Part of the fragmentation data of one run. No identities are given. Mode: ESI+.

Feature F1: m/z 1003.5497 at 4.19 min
+++, above 33% of base peak: 461.2762 / 838.4719 / 543.2816 / 739.4033
++, 8-33%: 415.2231 / 302.1382 / 684.4088 / 702.4199 / 296.1964
+, below 8%: 242.1500

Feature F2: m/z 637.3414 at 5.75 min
+++, above 33% of base peak: 637.3409
++, 8-33%: 581.2428
+, below 8%: 581.2778 / 601.5355 / 596.3185 / 525.1796 / 451.2777

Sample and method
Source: Methylobacter tundripaludum
Acquired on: Q-Exactive
Preparation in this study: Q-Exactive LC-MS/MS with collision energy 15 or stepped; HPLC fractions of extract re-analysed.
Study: Methylobacter Natural Product Discovery
Accession: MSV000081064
